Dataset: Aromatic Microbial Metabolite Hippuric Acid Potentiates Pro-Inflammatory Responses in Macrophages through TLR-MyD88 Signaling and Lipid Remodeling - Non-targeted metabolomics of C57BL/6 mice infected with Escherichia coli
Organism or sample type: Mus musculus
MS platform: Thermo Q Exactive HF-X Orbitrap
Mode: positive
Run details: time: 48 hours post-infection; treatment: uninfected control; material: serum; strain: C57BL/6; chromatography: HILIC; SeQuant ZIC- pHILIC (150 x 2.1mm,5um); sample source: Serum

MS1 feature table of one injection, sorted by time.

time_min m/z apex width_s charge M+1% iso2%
4.55 154.1078 2.1e6 15 - - -
4.55 101.0601 1.7e6 16 - - -
4.55 60.0447 2.7e5 116 - - -
4.57 166.0728 4.3e6 8 - - -
4.57 119.0706 1.4e6 14 - - -
4.57 83.0494 9.1e5 14 - - -
4.57 281.1408 7.1e5 12 - - -
4.57 258.0817 6.4e5 16 - - -
4.57 547.3597 2.4e5 15 - - -
4.59 271.0929 5.2e5 18 - - -
4.59 102.1280 2.5e5 120 - - -
4.61 61.0400 6.3e6 6 - - -
4.61 135.1019 4.3e6 100 - - -
4.61 239.1066 2.5e6 20 1 10 -
4.61 71.0494 4.2e5 14 - - -
4.61 57.8150 3.3e5 16 - - -
4.61 252.1255 2.9e5 14 - - -
4.62 212.1017 4.7e5 19 - - -
4.62 57.8146 4.5e5 16 - - -
4.62 115.0757 2.7e5 17 - - -
4.64 130.0503 5.5e6 9 - - -
4.64 166.0728 4.7e6 6 1 6 -
4.64 522.3469 7.2e5 15 - - -
4.64 518.3236 4.1e5 18 1 28 -
4.64 212.0910 3.6e5 8 - - -
4.64 55.1484 3.6e5 18 - - -
4.66 168.1235 5.5e6 10 - - -
4.66 102.0665 1.2e6 5 - - -
4.66 191.1112 2.7e5 115 - - -
4.68 111.0669 3.3e5 101 - - -
4.68 187.1083 2.7e5 19 - - -
4.70 217.1076 2.7e6 14 - - -
4.70 84.0447 5.2e5 10 - - -
4.70 271.1405 4.1e5 17 - - -
4.70 197.1137 2.3e5 7 - - -
4.72 130.0503 5.3e6 8 1 4 -
4.72 190.0827 9.1e5 8 - - -
4.72 113.0349 6.0e5 23 - - -
4.74 168.1235 5.8e6 5 - - -
4.74 141.1138 5.4e6 36 - - -
4.81 229.1551 4.5e6 36 - - -
4.81 76.0759 2.3e6 7 - - -
4.83 149.0237 5.7e6 6 - - -
4.83 118.0865 3.6e6 15 - - -
4.83 62.0369 2.2e6 8 - - -
4.83 219.1425 1.7e6 28 - - -
4.89 121.0611 3.6e5 4 - - -
4.92 62.0369 2.8e6 6 - - -
4.92 194.0849 1.7e6 12 - - -
4.92 121.0699 1.4e6 15 - - -
4.92 61.0357 1.0e6 4 - - -
4.92 61.0429 7.7e5 17 - - -
4.92 325.1543 5.6e5 30 - - -
4.92 423.1834 4.9e5 63 - - -
4.92 218.1106 2.7e5 9 - - -
4.94 62.0433 4.7e6 7 - - -
4.94 122.0693 2.2e6 15 - - -
4.94 61.0437 1.8e6 4 - - -
4.94 78.0664 5.7e5 23 - - -
4.98 62.0432 4.8e6 7 - - -
4.98 230.1584 4.5e5 39 - - -
5.00 62.0369 2.8e6 19 - - -
5.00 226.0826 1.1e6 24 - - -
5.00 217.1050 7.5e5 12 - - -
5.00 121.0614 4.2e5 16 - - -
5.00 121.0647 2.9e5 16 - - -
5.04 149.0238 4.3e6 7 - - -
5.04 120.0811 3.1e6 6 - - -
5.04 103.0698 3.9e5 25 - - -
5.06 104.0708 5.4e6 10 - - -
5.06 144.1022 5.2e6 9 - - -
5.06 114.0917 5.2e6 7 - - -
5.09 137.0461 4.9e5 21 - - -
5.09 227.1254 2.6e5 26 - - -
5.11 104.1073 4.8e6 7 - - -
5.17 135.1019 4.2e6 20 - - -
5.22 194.0850 3.2e6 12 - - -
5.24 88.0759 4.8e6 50 - - -
5.24 166.0730 5.0e5 6 - - -
5.24 85.1383 2.8e5 14 - - -
5.26 58.0655 3.8e5 15 - - -
5.26 105.1107 2.3e5 24 - - -
5.28 103.0546 5.2e6 9 - - -
5.28 133.0863 5.7e5 37 - - -
5.30 194.0851 4.8e6 5 - - -
5.30 166.0822 1.1e6 6 - - -
5.30 61.0437 6.4e5 10 - - -
5.30 123.0556 3.2e5 17 - - -
5.30 105.0699 2.7e5 11 - - -
5.30 111.0668 2.4e5 15 - - -
5.32 102.0665 5.1e6 12 - - -
5.32 496.3407 8.2e5 5 - - -
5.32 66.1156 7.7e5 25 - - -
5.32 520.3407 5.9e5 5 - - -
5.32 420.3195 2.8e5 51 - - -
5.34 141.1138 5.7e6 11 - - -
5.34 91.0545 2.3e6 15 - - -
5.34 122.0814 1.5e6 17 - - -
5.34 117.0913 3.6e5 44 - - -
5.36 61.0438 5.2e5 15 - - -
